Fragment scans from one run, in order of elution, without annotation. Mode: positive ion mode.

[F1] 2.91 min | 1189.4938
335.2361|116 / 460.2508|999 / 461.2548|320 / 462.2642|506 / 463.2665|148 / 478.2617|291 / 479.2633|99 / 480.2751|224 / 481.2780|71 / 498.2874|81

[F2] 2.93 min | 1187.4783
335.2362|136 / 460.2511|999 / 461.2530|283 / 462.2623|374 / 463.2644|77 / 478.2607|357 / 479.2643|102 / 480.2746|187 / 481.2799|62 / 498.2853|59

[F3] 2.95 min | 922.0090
208.0695|60 / 335.2373|77 / 337.2511|66 / 460.2408|166 / 462.2683|163 / 478.2819|90 / 479.2691|78 / 480.2734|75 / 502.2977|70 / 922.0118|999

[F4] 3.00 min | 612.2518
126.0230|594 / 161.0988|389 / 208.0637|970 / 286.1095|545 / 333.2203|745 / 351.2309|999 / 369.2420|740 / 458.2370|288 / 476.2469|507 / 494.2553|658

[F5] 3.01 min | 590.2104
126.0240|730 / 208.0647|742 / 333.2192|945 / 349.2138|500 / 351.2310|999 / 367.2299|382 / 369.2406|377 / 458.2301|455 / 476.2432|432 / 494.2524|342

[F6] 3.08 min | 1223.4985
335.2371|68 / 460.2513|377 / 461.2503|109 / 478.2612|666 / 479.2619|220 / 496.2721|566 / 497.2725|176 / 514.2814|999 / 515.2867|300 / 516.2873|128

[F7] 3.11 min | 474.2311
126.0238|743 / 157.1034|303 / 208.0625|472 / 209.1301|242 / 221.1344|999 / 222.1391|241 / 233.1302|285 / 235.1492|233 / 313.1971|237 / 333.2233|278

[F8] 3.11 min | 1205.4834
458.2350|475 / 460.2480|591 / 476.2485|647 / 477.2485|253 / 478.2610|999 / 479.2621|263 / 494.2564|387 / 496.2718|811 / 512.2665|445 / 514.2837|542

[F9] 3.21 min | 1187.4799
460.2502|247 / 462.2640|212 / 478.2612|999 / 479.2645|309 / 480.2726|211 / 494.2538|123 / 496.2724|717 / 497.2765|269 / 498.2773|140 / 514.2835|237

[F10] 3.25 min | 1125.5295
460.2502|628 / 462.2656|291 / 478.2592|999 / 479.2634|237 / 480.2745|228 / 496.2689|672 / 497.2796|194 / 512.2611|299 / 514.2789|801 / 515.2830|237

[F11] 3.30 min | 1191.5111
337.2510|73 / 462.2655|999 / 463.2692|311 / 464.2677|81 / 480.2757|724 / 481.2805|207 / 482.2798|62 / 498.2878|442 / 499.2913|138 / 578.2433|116

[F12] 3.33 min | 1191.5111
337.2527|76 / 462.2662|999 / 463.2697|308 / 464.2676|86 / 480.2764|686 / 481.2797|211 / 482.2767|63 / 498.2870|435 / 499.2905|122 / 578.2449|116

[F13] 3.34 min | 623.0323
393.9698|210 / 413.9775|155 / 415.9720|138 / 455.9895|213 / 475.9921|222 / 477.9886|379 / 540.0066|999 / 541.0095|126 / 558.0187|358 / 623.0319|945

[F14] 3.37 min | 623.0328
393.9703|235 / 413.9760|154 / 415.9726|146 / 455.9880|225 / 475.9948|265 / 477.9896|399 / 540.0058|999 / 541.0089|132 / 558.0178|366 / 623.0314|980

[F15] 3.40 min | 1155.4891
126.0233|50 / 337.2523|83 / 462.2654|999 / 463.2685|300 / 464.2689|80 / 480.2759|102 / 494.2548|50

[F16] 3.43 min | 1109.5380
335.2354|197 / 460.2497|999 / 461.2560|256 / 462.2615|212 / 478.2599|704 / 479.2642|227 / 496.2711|439 / 497.2726|114 / 514.2823|203 / 532.2917|135

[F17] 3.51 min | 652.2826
126.0224|176 / 236.0576|289 / 319.2418|489 / 375.2666|178 / 393.2749|163 / 500.2814|810 / 501.2851|269 / 518.2927|999 / 519.2965|347 / 520.3005|190

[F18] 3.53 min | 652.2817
126.0228|251 / 236.0590|368 / 319.2405|602 / 337.2513|201 / 375.2655|181 / 393.2776|230 / 500.2830|899 / 501.2857|366 / 518.2910|999 / 519.2946|342

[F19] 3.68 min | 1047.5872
460.2504|165 / 462.2663|238 / 478.2609|999 / 479.2657|317 / 480.2727|254 / 496.2724|435 / 497.2746|138 / 514.2830|328 / 515.2861|95 / 532.2906|177

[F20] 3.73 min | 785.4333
337.2519|200 / 338.2570|50 / 462.2653|999 / 463.2684|310 / 464.2670|93 / 480.2757|327 / 481.2815|98 / 484.2366|101 / 498.2858|157 / 499.2899|48

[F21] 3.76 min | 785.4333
337.2508|212 / 462.2658|999 / 463.2704|301 / 464.2695|94 / 480.2755|323 / 481.2798|92 / 484.2369|113 / 498.2866|146 / 499.2891|50 / 538.2746|73

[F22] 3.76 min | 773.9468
337.2507|151 / 338.2539|40 / 462.2654|999 / 463.2684|305 / 464.2671|88 / 480.2760|441 / 481.2796|136 / 498.2863|290 / 499.2905|89 / 516.2972|116

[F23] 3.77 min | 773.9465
337.2513|150 / 338.2548|41 / 462.2653|999 / 463.2686|296 / 464.2668|88 / 480.2760|440 / 481.2798|133 / 498.2865|286 / 499.2907|89 / 516.2972|115

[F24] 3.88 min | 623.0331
331.9529|145 / 393.9725|248 / 415.9715|168 / 455.9888|215 / 475.9930|222 / 477.9881|464 / 540.0072|999 / 541.0114|136 / 558.0181|330 / 623.0330|996

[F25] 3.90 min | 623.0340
331.9579|125 / 393.9707|232 / 413.9768|165 / 415.9740|174 / 455.9873|196 / 475.9941|263 / 477.9894|389 / 540.0072|999 / 558.0148|332 / 623.0330|961

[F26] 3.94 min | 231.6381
108.0133|185 / 126.0232|999 / 128.0189|180 / 145.1013|166 / 147.1196|164 / 157.1048|241 / 159.1116|156 / 199.1483|235 / 211.1483|163 / 225.1571|165

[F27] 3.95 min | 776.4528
337.2516|164 / 338.2555|44 / 462.2658|999 / 463.2692|315 / 464.2666|96 / 480.2762|421 / 481.2791|133 / 498.2870|261 / 499.2904|85 / 516.2977|97

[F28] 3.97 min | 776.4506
337.2514|162 / 462.2657|999 / 463.2692|311 / 464.2667|90 / 480.2761|420 / 481.2792|135 / 482.2774|42 / 498.2866|264 / 499.2902|86 / 516.2969|96

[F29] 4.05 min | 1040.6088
462.2658|918 / 463.2704|291 / 480.2770|869 / 498.2874|999 / 499.2895|286 / 516.2998|676 / 538.2806|972 / 539.2834|306 / 1031.5968|540 / 1032.5959|369

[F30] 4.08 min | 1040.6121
462.2644|939 / 480.2769|832 / 481.2819|302 / 498.2893|985 / 499.2903|290 / 516.2964|636 / 538.2802|999 / 539.2851|309 / 1031.5938|534 / 1032.5967|332

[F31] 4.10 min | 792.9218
337.2534|276 / 338.2543|87 / 462.2656|999 / 463.2704|301 / 464.2679|140 / 480.2756|397 / 481.2759|121 / 498.2862|162 / 500.2177|89 / 538.2775|109

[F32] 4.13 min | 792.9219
337.2523|173 / 462.2654|999 / 463.2682|286 / 464.2705|96 / 480.2809|349 / 481.2785|100 / 498.2891|149 / 500.2177|101 / 538.2811|110 / 554.2437|77

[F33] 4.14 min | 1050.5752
462.2686|999 / 463.2668|333 / 480.2769|930 / 481.2729|245 / 498.2860|930 / 499.2906|301 / 516.3006|559 / 517.2944|216 / 538.2827|508 / 1031.5967|256

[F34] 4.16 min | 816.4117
255.1123|349 / 256.1161|53 / 283.1080|65 / 301.1170|999 / 302.1191|179 / 462.2685|56

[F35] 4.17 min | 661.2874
227.1206|52 / 229.1023|44 / 241.0963|163 / 255.1139|796 / 256.1164|176 / 257.1240|46 / 283.1100|471 / 284.1109|76 / 301.1180|999 / 302.1215|156

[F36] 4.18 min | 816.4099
255.1103|333 / 256.1156|53 / 283.1057|58 / 301.1176|999 / 302.1204|177 / 462.2663|139 / 463.2664|55

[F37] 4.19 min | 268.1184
134.0610|68 / 148.0441|63 / 162.0578|617 / 163.0591|126 / 166.0542|116 / 180.0672|620 / 190.0484|253 / 191.0572|63 / 208.0625|999 / 209.0635|206

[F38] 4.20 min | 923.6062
337.2523|188 / 354.2803|83 / 462.2667|999 / 463.2680|294 / 464.2682|97 / 480.2766|360 / 481.2797|103 / 498.2863|217 / 516.3004|62 / 922.0195|75

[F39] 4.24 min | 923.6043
337.2531|250 / 338.2511|77 / 462.2672|999 / 463.2667|336 / 464.2717|76 / 480.2778|434 / 481.2759|88 / 498.2875|191 / 499.2914|59 / 922.0195|237

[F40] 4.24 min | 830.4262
227.1192|76 / 269.1287|108 / 287.1389|282 / 297.1212|277 / 315.1325|999 / 316.1348|178 / 337.2505|211 / 462.2655|619 / 463.2676|221 / 480.2739|135

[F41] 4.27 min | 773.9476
337.2507|166 / 462.2656|999 / 463.2692|305 / 464.2671|92 / 480.2761|420 / 481.2811|142 / 498.2875|270 / 499.2893|85 / 516.2977|100

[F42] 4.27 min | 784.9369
337.2527|209 / 462.2656|999 / 463.2713|280 / 464.2704|85 / 480.2754|397 / 481.2799|115 / 498.2852|205 / 520.2716|187 / 538.2816|791 / 539.2842|226

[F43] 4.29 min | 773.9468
337.2519|172 / 338.2540|45 / 462.2657|999 / 463.2698|320 / 464.2661|95 / 480.2769|476 / 481.2806|140 / 498.2873|277 / 499.2903|80 / 516.2992|94

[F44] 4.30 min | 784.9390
337.2523|188 / 413.2660|113 / 462.2630|999 / 463.2693|396 / 480.2779|469 / 481.2773|146 / 498.2891|225 / 520.2680|232 / 538.2819|889 / 539.2806|246

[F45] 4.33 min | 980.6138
337.2495|178 / 338.2545|62 / 462.2684|999 / 463.2685|310 / 464.2653|118 / 480.2029|72 / 480.2732|354 / 481.2878|76 / 498.2919|138 / 516.3029|64

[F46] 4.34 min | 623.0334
331.9516|140 / 393.9690|194 / 413.9763|136 / 415.9722|148 / 455.9868|206 / 475.9942|211 / 477.9887|404 / 540.0063|950 / 558.0165|309 / 623.0313|999

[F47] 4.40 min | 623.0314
331.9529|150 / 393.9705|206 / 413.9765|141 / 415.9737|134 / 455.9878|203 / 475.9942|230 / 477.9886|367 / 540.0065|975 / 558.0188|339 / 623.0323|999

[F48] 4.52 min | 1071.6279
464.2814|803 / 465.2867|253 / 500.2827|530 / 518.2935|999 / 519.2972|312 / 520.3054|342 / 536.3050|929 / 537.3126|328 / 538.3168|186 / 572.3235|329

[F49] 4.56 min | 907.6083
337.2513|230 / 354.2774|999 / 355.2797|269 / 372.2875|724 / 373.2912|185 / 390.2984|223 / 408.3081|398 / 409.3129|106 / 464.2810|460 / 465.2844|140

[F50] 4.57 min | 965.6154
337.2495|270 / 354.2771|337 / 372.2917|274 / 412.2819|897 / 413.2870|274 / 430.2913|609 / 464.2803|999 / 465.2859|359 / 466.3109|223 / 522.2838|313

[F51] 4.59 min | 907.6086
337.2516|232 / 354.2775|999 / 355.2806|257 / 372.2885|681 / 373.2899|163 / 390.2981|174 / 408.3080|327 / 409.3128|86 / 464.2815|475 / 465.2859|135

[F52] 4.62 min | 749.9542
339.2664|42 / 464.2816|999 / 465.2844|312 / 466.2829|107 / 482.2913|120

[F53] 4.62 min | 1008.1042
462.2662|180 / 464.2809|999 / 465.2850|338 / 466.2816|127 / 480.2772|149 / 482.2919|447 / 483.2956|114 / 498.2863|160 / 500.3004|170 / 522.2880|351

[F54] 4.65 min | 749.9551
339.2678|43 / 464.2815|999 / 465.2860|293 / 466.2800|79 / 482.2938|105 / 483.2960|44

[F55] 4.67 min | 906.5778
354.2779|153 / 372.2888|115 / 408.3062|44 / 464.2813|999 / 465.2849|281 / 466.2813|89 / 482.2925|117 / 500.3008|55

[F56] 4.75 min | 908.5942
339.2673|50 / 464.2808|999 / 465.2838|276 / 466.2830|85 / 482.2928|128 / 500.3043|82

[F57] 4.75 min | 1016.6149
462.2673|176 / 463.2709|49 / 464.2820|999 / 465.2851|302 / 466.2819|94 / 480.2756|76 / 482.2906|220 / 483.2936|52 / 500.3034|180 / 501.3053|56

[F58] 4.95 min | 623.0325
393.9702|208 / 413.9777|147 / 415.9716|144 / 455.9872|189 / 475.9939|237 / 477.9897|409 / 540.0050|999 / 541.0108|115 / 558.0178|331 / 623.0322|960

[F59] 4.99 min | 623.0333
331.9526|127 / 393.9703|232 / 413.9772|140 / 415.9719|151 / 455.9887|200 / 475.9942|232 / 477.9898|372 / 540.0064|999 / 558.0156|316 / 623.0318|951

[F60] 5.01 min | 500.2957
126.0231|543 / 161.1339|441 / 201.1659|550 / 211.1493|417 / 229.1620|380 / 311.2367|406 / 339.2582|460 / 365.2810|524 / 383.2961|508 / 464.2811|999

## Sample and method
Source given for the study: animalia
Instrument: maXis
Preparation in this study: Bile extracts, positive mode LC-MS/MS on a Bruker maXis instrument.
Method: positive mode LC-MS/MS, maXis
Material: bile
Project: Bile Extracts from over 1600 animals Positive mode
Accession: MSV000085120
